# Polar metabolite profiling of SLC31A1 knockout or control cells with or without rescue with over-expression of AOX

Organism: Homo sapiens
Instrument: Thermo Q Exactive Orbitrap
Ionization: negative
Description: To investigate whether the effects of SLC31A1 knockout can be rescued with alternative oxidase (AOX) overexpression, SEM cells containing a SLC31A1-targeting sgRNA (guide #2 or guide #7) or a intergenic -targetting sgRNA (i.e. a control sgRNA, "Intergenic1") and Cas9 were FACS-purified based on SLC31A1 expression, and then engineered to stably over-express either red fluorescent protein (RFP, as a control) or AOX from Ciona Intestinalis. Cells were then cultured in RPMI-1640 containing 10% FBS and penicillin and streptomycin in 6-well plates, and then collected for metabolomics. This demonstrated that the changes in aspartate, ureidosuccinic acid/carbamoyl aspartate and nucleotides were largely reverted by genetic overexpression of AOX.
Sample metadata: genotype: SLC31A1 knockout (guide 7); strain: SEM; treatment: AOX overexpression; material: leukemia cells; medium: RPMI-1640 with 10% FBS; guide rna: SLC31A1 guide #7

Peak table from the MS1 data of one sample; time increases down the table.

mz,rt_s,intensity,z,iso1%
91.022,13,3.9e5,-,-
121.030,15,3.1e5,-,-
128.035,19,4.7e5,-,-
80.965,30,5.3e5,-,-
128.035,30,5.1e5,-,-
129.020,30,4.3e5,-,-
145.014,30,2.9e5,-,-
91.022,32,4.0e5,-,-
80.965,43,5.6e5,-,-
128.035,43,5.0e5,-,-
145.014,43,3.3e5,-,-
121.030,47,3.2e5,-,-
80.965,52,5.4e5,-,-
88.004,52,1.9e5,-,-
128.035,68,5.2e5,-,-
145.014,68,3.2e5,-,-
80.965,73,5.3e5,-,-
819.524,87,1.1e5,1,56
865.510,87,7.9e4,1,50
128.035,89,4.9e5,-,-
773.540,89,1.0e5,-,-
534.303,90,9.8e4,-,-
883.541,90,8.0e5,1,51
834.534,90,4.4e5,1,69
836.552,90,4.3e5,1,55
760.520,90,3.8e5,-,-
484.306,90,3.2e5,1,26
747.522,90,3.2e5,-,-
339.201,90,2.9e5,-,-
838.568,90,2.9e5,1,37
812.550,90,2.2e5,1,45
810.535,90,2.2e5,1,64
857.526,90,1.9e5,-,-
393.770,90,1.5e5,2,42
98.398,90,1.4e5,-,-
945.363,90,1.3e5,-,-
654.306,91,1.2e6,1,31
325.185,91,1.1e6,1,19
311.169,91,1.0e6,1,22
626.274,91,2.0e5,-,-
265.148,91,1.6e5,-,-
434.310,91,1.2e5,-,-
298.943,91,8.1e4,-,-
788.552,92,1.6e6,1,45
297.154,92,6.2e5,1,13
764.530,92,5.6e5,1,48
284.260,92,4.1e5,1,21
748.535,92,3.7e5,1,54
312.291,92,3.6e5,1,19
786.536,92,3.5e5,1,55
861.558,92,3.4e5,1,46
863.572,92,2.4e5,1,62
775.557,92,1.6e5,-,-
859.541,92,1.5e5,-,-
911.570,92,1.5e5,1,56
738.512,92,1.4e5,-,-
913.587,92,1.2e5,-,-
473.284,92,9.2e4,-,-
282.281,92,7.9e4,-,-
268.983,92,7.7e4,-,-
722.518,93,5.7e5,1,52
750.551,93,4.5e5,-,-
742.544,93,3.0e5,1,50
269.249,93,1.8e5,-,-
746.516,93,1.4e5,-,-
223.029,93,1.2e5,-,-
774.548,93,1.2e5,-,-
154.995,93,1.1e5,-,-
289.980,93,1.1e5,-,-
316.012,93,9.2e4,-,-
536.505,93,8.9e4,-,-
230.994,93,8.4e4,-,-
349.009,94,1.5e6,1,18
364.988,94,1.5e6,1,22
454.969,94,1.3e6,1,26
265.029,94,1.0e6,1,9
284.268,94,8.7e5,1,7
447.136,94,3.6e5,1,24
259.984,94,3.3e5,-,-
224.003,94,3.3e5,-,-
305.019,94,2.4e5,-,-
383.000,94,2.2e5,-,-
257.990,94,1.7e5,-,-
506.980,94,1.6e5,-,-
229.018,94,1.5e5,-,-
290.991,94,1.4e5,-,-
416.948,94,1.2e5,-,-
347.035,94,1.4e6,1,17
408.981,94,8.5e5,1,15
276.988,94,8.3e5,1,14
766.547,94,8.0e5,1,47
275.980,94,7.5e5,-,-
180.013,94,7.1e5,-,-
260.993,94,4.7e5,1,14
420.034,94,4.4e5,1,25
281.249,94,4.2e5,-,-
391.025,94,4.1e5,1,18
227.202,94,3.9e5,-,-
844.578,94,3.5e5,1,46
151.981,94,2.9e5,-,-
485.992,94,2.8e5,-,-
152.985,94,2.6e5,-,-
88.004,94,2.5e5,-,-
168.966,94,2.3e5,-,-
105.751,94,2.1e5,-,-
108.004,94,2.0e5,-,-
122.991,94,2.0e5,-,-
248.080,94,2.0e5,-,-
388.062,94,1.9e5,-,-
94.753,94,1.8e5,-,-
337.013,94,1.6e5,-,-
179.018,94,1.6e5,-,-
896.608,94,1.4e5,-,-
210.041,94,1.3e5,-,-
241.218,94,1.3e5,-,-
892.577,94,1.3e5,-,-
328.287,94,1.2e5,-,-
253.217,94,1.2e5,-,-
106.996,94,1.2e5,-,-
334.002,94,1.1e5,-,-
828.580,94,9.0e4,-,-
113.024,94,8.0e4,-,-
303.234,94,7.8e4,-,-
792.545,96,1.1e6,1,39
818.561,96,6.6e5,-,-
870.594,96,5.0e5,1,46
212.003,96,3.5e5,-,-
842.564,96,3.2e5,1,73
185.969,96,2.8e5,-,-
798.254,96,2.4e5,1,50
379.040,96,2.2e5,-,-
894.593,96,1.9e5,-,-
135.986,96,1.8e5,-,-
423.225,96,1.8e5,-,-
363.979,96,1.2e5,-,-
866.562,96,1.2e5,-,-
854.599,96,1.1e5,-,-
71.014,96,9.9e4,-,-
182.028,96,9.9e4,-,-
225.010,96,8.5e4,-,-
96.009,96,8.2e4,-,-
288.016,96,7.6e4,-,-
293.176,97,1.5e6,1,18
318.999,97,1.5e5,-,-
341.061,97,1.3e5,-,-
698.563,97,1.1e5,-,-
309.171,97,5.9e5,-,-
868.578,97,4.4e5,1,51
205.160,97,1.6e5,-,-
274.003,97,1.5e5,-,-
336.328,97,1.3e5,-,-
239.129,97,1.2e5,-,-
233.155,97,1.1e5,-,-
804.582,97,1.0e5,-,-
251.483,99,8.2e4,-,-
873.612,99,7.6e4,-,-
364.989,100,9.8e5,-,-
819.564,100,3.6e5,-,-
860.617,100,1.7e5,1,50
239.060,100,1.6e5,-,-
528.273,100,1.5e5,-,-
258.008,100,1.4e5,-,-
154.003,100,1.1e5,-,-
310.175,100,1.1e5,-,-
150.015,100,8.9e4,-,-
249.150,100,8.7e4,-,-
131.035,100,7.8e4,-,-
846.595,102,1.1e6,1,49
751.555,102,2.1e5,-,-
794.555,102,1.9e5,1,56
778.567,102,1.2e5,-,-
765.573,102,9.7e4,-,-
897.611,102,9.1e4,1,53
832.576,102,8.3e4,-,-
835.538,102,7.7e4,-,-
163.077,102,7.6e4,-,-
821.580,103,7.8e5,1,32
763.567,103,5.8e5,-,-
124.023,103,1.5e5,-,-
304.057,103,1.0e5,-,-
138.002,105,5.9e5,-,-
856.614,105,1.0e5,-,-
209.155,105,8.1e4,-,-
764.570,106,2.6e5,-,-
584.359,106,1.4e5,1,43
106.996,106,7.7e4,-,-
848.610,109,5.8e5,-,-
458.971,109,1.3e5,-,-
716.528,109,1.1e5,1,42
426.999,109,1.1e5,-,-
88.988,109,1.0e5,-,-
498.289,109,8.9e4,-,-
761.552,109,8.6e4,1,43
379.210,109,7.6e4,-,-
503.973,110,1.0e5,-,-
128.035,111,5.1e5,-,-
456.975,111,3.0e5,-,-
393.022,111,1.7e5,-,-
352.982,111,1.2e5,-,-
639.903,111,1.1e5,-,-
